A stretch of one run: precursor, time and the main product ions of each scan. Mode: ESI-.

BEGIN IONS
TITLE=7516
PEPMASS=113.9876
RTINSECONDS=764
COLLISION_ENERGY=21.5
68.9942 999
69.9977 991
97.9298 113
113.9876 243
END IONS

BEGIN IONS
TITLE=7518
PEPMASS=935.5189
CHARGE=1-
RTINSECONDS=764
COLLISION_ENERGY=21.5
100.9322 232
115.9194 592
149.8092 22
158.9745 999
202.0935 26
314.2271 28
868.1249 31
END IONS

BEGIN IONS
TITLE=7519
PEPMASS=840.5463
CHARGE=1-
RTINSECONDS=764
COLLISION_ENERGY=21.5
61.9865 13
64.9311 10
68.9942 133
112.9842 999
122.9248 10
159.9386 11
END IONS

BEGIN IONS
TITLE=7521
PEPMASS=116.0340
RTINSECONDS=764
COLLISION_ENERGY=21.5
73.0278 75
99.9243 999
100.9245 43
END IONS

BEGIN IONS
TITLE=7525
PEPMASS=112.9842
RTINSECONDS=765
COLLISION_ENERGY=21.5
59.0488 13
68.9943 999
112.9843 91
END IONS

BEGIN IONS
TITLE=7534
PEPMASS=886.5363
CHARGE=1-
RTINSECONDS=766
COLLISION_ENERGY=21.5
99.9246 15
100.9322 172
115.9194 418
158.9744 999
219.1954 11
END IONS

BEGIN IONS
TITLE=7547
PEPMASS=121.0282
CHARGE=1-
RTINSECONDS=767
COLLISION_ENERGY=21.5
79.9196 28
94.0284 125
95.9532 25
121.0282 999
END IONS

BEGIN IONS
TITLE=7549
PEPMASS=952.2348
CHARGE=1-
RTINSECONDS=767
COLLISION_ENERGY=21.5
74.9892 48
91.0206 870
92.0199 36
92.9998 34
100.8805 30
149.0089 58
165.0399 999
166.0402 104
223.0281 355
224.0289 116
239.0593 305
240.0603 85
297.0471 104
298.0477 47
313.0805 38
426.7772 35
428.4378 32
524.0734 41
674.7885 33
760.2128 38
END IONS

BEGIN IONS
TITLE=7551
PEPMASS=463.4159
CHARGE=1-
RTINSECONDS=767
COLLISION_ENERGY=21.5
154.0975 13
299.8280 16
411.8657 18
463.4162 999
END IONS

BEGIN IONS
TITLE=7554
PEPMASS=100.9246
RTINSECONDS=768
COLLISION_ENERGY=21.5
69.8941 296
70.0148 25
89.8662 24
100.9246 999
END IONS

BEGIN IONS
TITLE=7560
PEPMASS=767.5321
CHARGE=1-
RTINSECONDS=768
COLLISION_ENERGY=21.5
59.9346 10
64.0228 10
70.8947 60
81.9758 10
111.0255 10
113.0231 19
157.0137 13
224.0699 10
255.2330 147
277.2175 112
277.2404 10
278.2206 87
279.2330 656
280.2366 147
281.2493 140
282.2526 91
505.3031 14
511.2915 107
529.3099 16
767.5310 999
END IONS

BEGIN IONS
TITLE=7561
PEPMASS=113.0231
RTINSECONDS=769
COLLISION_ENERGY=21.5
59.0488 12
68.9943 999
END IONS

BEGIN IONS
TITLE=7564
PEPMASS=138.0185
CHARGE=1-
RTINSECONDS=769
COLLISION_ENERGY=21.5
80.0262 31
108.0202 81
110.9666 33
138.0184 999
END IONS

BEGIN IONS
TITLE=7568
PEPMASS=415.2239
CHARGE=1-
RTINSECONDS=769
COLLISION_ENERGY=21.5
58.9932 906
59.9012 748
62.9551 776
66.0941 738
109.8918 821
276.7787 898
327.3447 941
399.9421 999
END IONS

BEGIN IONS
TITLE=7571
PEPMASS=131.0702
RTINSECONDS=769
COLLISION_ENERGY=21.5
69.0330 123
85.0643 397
87.0437 999
92.0352 132
99.9243 423
113.9251 890
131.0695 616
END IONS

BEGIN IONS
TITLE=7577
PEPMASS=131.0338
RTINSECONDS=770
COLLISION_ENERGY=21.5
57.9606 120
85.0644 440
87.0436 999
91.8982 120
99.9243 279
113.9249 976
131.0333 688
END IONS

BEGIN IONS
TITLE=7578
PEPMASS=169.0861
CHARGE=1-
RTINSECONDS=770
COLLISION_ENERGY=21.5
53.9092 37
71.0488 66
97.0644 72
125.0596 117
125.0959 999
127.8850 35
169.0862 442
END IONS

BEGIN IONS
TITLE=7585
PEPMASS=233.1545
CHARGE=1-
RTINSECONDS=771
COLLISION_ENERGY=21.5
70.8791 13
83.0488 13
97.0639 11
97.0880 8
159.0650 25
188.9418 26
233.1541 999
END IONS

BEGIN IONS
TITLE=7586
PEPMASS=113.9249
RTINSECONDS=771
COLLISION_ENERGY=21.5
55.0733 30
59.0487 48
68.9943 850
69.9976 796
70.0284 34
97.9299 119
113.9249 999
END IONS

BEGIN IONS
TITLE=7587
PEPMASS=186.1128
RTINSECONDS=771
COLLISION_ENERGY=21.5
125.0959 549
142.0942 26
142.8968 35
158.8917 67
186.1128 999
END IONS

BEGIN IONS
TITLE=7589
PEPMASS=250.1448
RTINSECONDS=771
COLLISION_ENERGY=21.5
68.9264 16
103.9188 25
120.8772 15
204.9804 21
209.1817 19
250.1448 999
END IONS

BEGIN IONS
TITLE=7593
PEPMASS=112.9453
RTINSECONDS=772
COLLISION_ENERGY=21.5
59.0488 15
68.9943 999
END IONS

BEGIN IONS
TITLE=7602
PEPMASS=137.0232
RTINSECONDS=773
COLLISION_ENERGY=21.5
92.0557 118
93.0331 783
101.9232 125
108.0205 143
137.0234 999
END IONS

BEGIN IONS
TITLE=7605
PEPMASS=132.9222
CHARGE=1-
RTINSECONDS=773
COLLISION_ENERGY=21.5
100.9324 59
115.9194 999
116.9193 55
132.9222 185
END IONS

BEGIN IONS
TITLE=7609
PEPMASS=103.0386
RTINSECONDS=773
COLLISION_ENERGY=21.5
52.9970 97
57.0332 999
59.0487 297
100.9241 199
103.0387 406
END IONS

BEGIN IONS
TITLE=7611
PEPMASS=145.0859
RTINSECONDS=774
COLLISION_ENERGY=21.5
83.0488 78
99.0802 41
99.9243 54
100.9322 356
101.0594 76
101.9324 43
107.8668 11
115.9194 999
116.9194 101
116.9272 38
132.9226 12
145.0857 75
END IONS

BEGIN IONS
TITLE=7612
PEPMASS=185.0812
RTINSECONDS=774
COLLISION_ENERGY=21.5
59.0125 57
69.9690 358
69.9732 279
91.0720 59
123.0803 106
125.0959 226
140.8985 284
141.0909 999
156.8937 626
185.0812 666
END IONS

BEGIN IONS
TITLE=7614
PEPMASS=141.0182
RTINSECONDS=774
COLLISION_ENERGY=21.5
60.7503 98
65.1888 103
70.1350 999
72.4075 90
103.6386 119
136.6576 107
141.0182 283
END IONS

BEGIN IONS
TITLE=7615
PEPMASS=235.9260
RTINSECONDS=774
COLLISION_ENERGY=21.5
59.9267 101
91.9299 221
103.9187 184
126.8559 122
174.0086 264
176.0243 887
176.8930 118
178.0399 999
END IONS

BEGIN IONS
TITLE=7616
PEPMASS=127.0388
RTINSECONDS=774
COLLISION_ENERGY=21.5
51.7902 223
70.4678 656
70.4722 999
83.0487 485
90.8308 236
93.6795 229
127.0390 264
END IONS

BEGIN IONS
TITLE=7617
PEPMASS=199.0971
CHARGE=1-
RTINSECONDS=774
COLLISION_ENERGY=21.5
52.9900 107
63.0438 113
96.9246 171
98.0354 118
110.9418 224
154.0073 114
155.1065 629
156.8935 327
191.7683 125
199.0968 999
END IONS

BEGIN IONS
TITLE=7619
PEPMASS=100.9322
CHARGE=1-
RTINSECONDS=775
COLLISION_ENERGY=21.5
93.9809 6
100.9321 999
END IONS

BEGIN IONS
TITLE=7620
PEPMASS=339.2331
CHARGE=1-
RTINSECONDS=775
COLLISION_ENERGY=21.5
163.1115 32
339.2330 999
END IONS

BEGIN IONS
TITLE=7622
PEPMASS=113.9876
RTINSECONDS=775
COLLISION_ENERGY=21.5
59.0486 34
68.0426 22
68.9943 999
69.9976 789
97.9298 114
113.9875 163
END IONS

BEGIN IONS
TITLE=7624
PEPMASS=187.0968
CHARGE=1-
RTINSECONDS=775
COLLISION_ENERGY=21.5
59.0123 16
97.0644 13
99.9243 16
116.9272 14
123.1307 11
125.0959 524
126.0989 17
142.8968 41
143.0701 17
143.8977 37
158.8921 43
159.8928 62
169.0863 21
187.0969 999
END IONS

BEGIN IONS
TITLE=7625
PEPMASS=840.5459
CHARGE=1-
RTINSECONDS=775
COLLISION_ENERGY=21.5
68.9942 112
112.9842 999
180.1917 11
549.6240 11
END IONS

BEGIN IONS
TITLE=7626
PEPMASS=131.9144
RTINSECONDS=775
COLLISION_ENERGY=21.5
99.9243 67
100.9321 46
107.9204 15
115.9194 999
END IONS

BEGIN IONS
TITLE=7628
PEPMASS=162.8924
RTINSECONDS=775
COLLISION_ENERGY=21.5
62.0539 49
118.9911 72
119.0492 152
140.0038 49
162.8925 999
END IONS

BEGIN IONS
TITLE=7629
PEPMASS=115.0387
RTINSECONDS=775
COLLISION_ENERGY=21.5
53.0031 28
60.9330 30
68.9942 273
97.9299 139
98.0234 36
99.9243 999
115.0384 52
END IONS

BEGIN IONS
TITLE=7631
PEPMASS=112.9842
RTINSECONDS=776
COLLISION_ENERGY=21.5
59.0487 12
68.9942 999
112.9842 96
END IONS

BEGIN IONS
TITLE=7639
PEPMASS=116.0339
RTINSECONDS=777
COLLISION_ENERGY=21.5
73.0279 38
99.9243 999
100.9246 48
END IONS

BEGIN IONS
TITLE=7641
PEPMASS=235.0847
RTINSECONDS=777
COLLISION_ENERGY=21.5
71.0632 265
90.9321 879
103.9189 337
106.9267 517
145.0156 684
146.9585 999
173.0100 439
179.1411 318
END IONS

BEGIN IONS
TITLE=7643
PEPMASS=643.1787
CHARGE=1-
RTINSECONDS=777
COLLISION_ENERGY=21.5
100.9321 198
115.9192 422
158.9746 999
263.0816 50
END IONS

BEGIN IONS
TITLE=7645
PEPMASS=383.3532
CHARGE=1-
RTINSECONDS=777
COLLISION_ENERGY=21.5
383.2635 85
383.3532 999
383.4553 7
END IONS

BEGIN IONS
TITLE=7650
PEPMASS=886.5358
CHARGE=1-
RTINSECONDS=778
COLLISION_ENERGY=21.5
100.9322 130
115.9194 417
158.9745 999
579.2020 17
END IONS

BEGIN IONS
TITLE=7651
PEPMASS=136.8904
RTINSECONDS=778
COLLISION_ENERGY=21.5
68.0152 16
93.0329 117
134.0846 16
136.8905 999
END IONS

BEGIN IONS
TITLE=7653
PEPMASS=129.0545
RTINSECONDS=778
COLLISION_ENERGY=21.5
77.9258 227
85.0280 999
101.0226 397
129.0543 604
END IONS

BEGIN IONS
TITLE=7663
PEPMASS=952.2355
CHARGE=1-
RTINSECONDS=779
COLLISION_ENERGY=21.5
74.9893 38
77.8855 13
91.0206 886
92.0202 54
92.9998 31
149.0086 59
165.0399 999
166.0398 139
188.0562 18
223.0281 375
224.0279 110
224.9186 13
239.0597 296
240.0591 91
269.9206 13
297.0485 113
298.0475 47
313.0789 59
314.0789 29
653.2740 17
744.0355 17
END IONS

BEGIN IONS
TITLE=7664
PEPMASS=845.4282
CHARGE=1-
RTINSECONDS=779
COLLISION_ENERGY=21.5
93.9396 49
172.9541 24
236.9262 28
252.9201 17
342.9801 12
383.2656 13
754.3855 67
797.4084 23
809.4078 42
827.4226 114
845.4279 999
END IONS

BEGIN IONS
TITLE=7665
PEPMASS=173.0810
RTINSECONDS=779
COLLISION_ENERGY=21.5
59.0124 46
99.9244 28
111.0802 547
115.9193 31
129.0905 47
173.0809 999
END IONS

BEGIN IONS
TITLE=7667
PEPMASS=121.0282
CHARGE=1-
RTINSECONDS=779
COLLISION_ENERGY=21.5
68.2668 27
70.4232 200
94.0283 69
101.5842 27
115.3848 31
121.0281 999
END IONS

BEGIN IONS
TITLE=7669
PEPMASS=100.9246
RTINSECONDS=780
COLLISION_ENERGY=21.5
55.9868 31
74.0463 32
97.0224 31
100.9246 999
END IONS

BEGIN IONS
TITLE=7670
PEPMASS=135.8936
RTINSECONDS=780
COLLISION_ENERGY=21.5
74.0598 29
93.0325 29
135.8935 999
END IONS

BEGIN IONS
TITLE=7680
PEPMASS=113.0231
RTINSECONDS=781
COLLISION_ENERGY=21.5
59.0488 17
68.9942 999
END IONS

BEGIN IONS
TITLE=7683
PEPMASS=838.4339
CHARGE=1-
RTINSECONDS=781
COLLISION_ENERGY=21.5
141.9590 82
196.8946 42
279.2324 86
338.9579 38
358.6671 40
400.7571 42
476.0073 46
540.1832 81
590.8775 41
736.4921 46
778.3838 318
820.4221 231
838.4346 999
END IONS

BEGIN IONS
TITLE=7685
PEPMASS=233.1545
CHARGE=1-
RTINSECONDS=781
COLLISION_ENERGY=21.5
83.0488 14
88.9492 8
93.9689 10
97.0645 14
149.9939 8
159.0657 19
233.1542 999
END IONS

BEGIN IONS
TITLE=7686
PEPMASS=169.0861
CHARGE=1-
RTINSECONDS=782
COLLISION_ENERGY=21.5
71.0488 130
97.0643 53
123.0803 70
125.0594 84
125.0958 999
164.8728 36
169.0861 325
END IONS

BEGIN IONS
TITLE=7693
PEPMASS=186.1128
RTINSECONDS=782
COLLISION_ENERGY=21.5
114.8525 23
125.0958 637
142.8971 43
158.8919 86
186.1126 999
END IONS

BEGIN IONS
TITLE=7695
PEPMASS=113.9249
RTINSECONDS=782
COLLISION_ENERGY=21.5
68.9942 999
69.9975 699
70.0276 71
70.0316 436
70.0805 55
73.0934 51
97.9301 116
103.9017 50
113.9249 880
END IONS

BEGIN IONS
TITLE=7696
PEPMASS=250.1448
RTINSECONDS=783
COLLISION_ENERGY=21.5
134.9859 22
189.8486 18
219.0540 25
250.1446 999
END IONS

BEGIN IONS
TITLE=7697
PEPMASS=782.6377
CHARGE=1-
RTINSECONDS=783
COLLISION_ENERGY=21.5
168.0418 16
187.9434 10
420.7382 15
632.9080 11
722.4852 22
722.6166 999
END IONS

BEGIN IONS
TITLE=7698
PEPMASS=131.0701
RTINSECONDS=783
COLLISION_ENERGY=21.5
76.0759 125
85.0643 368
87.0436 999
99.9243 356
113.9248 570
131.0701 838
END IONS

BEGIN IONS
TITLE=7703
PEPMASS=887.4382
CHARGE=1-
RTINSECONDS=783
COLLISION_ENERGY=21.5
163.0015 58
196.0372 85
270.9662 80
480.5544 68
533.1942 159
535.2126 424
551.2036 131
553.2158 91
579.2025 999
728.1793 77
794.4058 67
795.4246 468
END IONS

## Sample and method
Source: Solanum lycopersicum
Acquired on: Thermo Q Exactive Plus Orbitrap
Method: C30 reversed phase, negative mode
Treatment: control (no waterlogging)
Extract: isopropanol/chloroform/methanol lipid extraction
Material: roots
Strain: Moneymaker
Sample: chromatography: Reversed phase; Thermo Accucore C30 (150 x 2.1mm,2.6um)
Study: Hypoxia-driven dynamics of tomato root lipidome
